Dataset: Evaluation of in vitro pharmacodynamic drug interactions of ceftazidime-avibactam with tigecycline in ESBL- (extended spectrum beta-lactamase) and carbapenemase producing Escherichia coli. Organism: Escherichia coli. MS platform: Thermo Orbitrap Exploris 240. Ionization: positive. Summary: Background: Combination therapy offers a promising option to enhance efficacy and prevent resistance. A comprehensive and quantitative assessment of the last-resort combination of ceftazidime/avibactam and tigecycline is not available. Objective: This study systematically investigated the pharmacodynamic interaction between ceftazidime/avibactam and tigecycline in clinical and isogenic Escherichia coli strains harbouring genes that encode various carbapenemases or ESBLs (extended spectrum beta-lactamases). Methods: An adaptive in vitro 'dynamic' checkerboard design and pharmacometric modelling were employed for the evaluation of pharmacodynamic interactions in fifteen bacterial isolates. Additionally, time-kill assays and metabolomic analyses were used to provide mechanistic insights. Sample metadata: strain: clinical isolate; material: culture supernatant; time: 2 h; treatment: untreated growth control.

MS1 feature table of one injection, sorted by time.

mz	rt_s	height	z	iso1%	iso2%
411.2235	765	6.6e6	1	20	2
386.1320	765	9.8e5	1	13	-
483.2432	765	9.2e5	2	42	-
329.1929	765	5.9e5	-	-	-
384.1874	765	5.3e5	-	-	-
226.1549	767	5.4e6	1	13	-
245.1628	767	3.0e6	1	8	4
506.2451	767	9.9e5	1	24	-
303.1120	767	7.7e5	1	11	-
84.0806	767	7.0e5	-	-	-
487.3234	767	5.9e5	-	-	-
61.0417	767	5.0e5	-	-	-
407.1957	768	2.4e6	1	17	-
70.0638	768	1.6e6	-	-	-
227.1389	768	6.1e5	-	-	-
333.2129	768	5.5e6	1	14	-
235.0924	768	1.6e6	-	-	-
122.5863	768	9.2e5	-	-	-
590.7884	768	7.1e5	-	-	-
625.8091	768	5.5e5	2	75	-
385.1955	768	5.4e5	2	47	-
421.1861	769	2.5e6	1	16	-
532.2832	769	9.5e5	1	16	-
271.1034	769	6.5e5	-	-	-
262.1395	769	6.0e5	1	28	-
248.1600	769	5.0e5	-	-	-
367.1974	770	1.4e6	1	19	-
267.1086	770	1.1e6	1	19	-
212.0665	771	6.8e5	-	-	-
393.1802	772	6.0e5	-	-	-
86.0963	773	4.7e6	-	-	-
245.0767	774	1.3e6	-	-	-
258.1447	774	5.5e5	-	-	-
72.0807	775	3.1e6	-	-	-
118.0861	776	4.4e6	-	-	-
156.0766	776	2.0e6	-	-	-
386.2145	776	1.9e6	1	18	-
374.2145	776	1.4e6	1	12	-
416.7479	776	6.6e5	2	42	-
310.1871	777	4.0e6	1	15	-
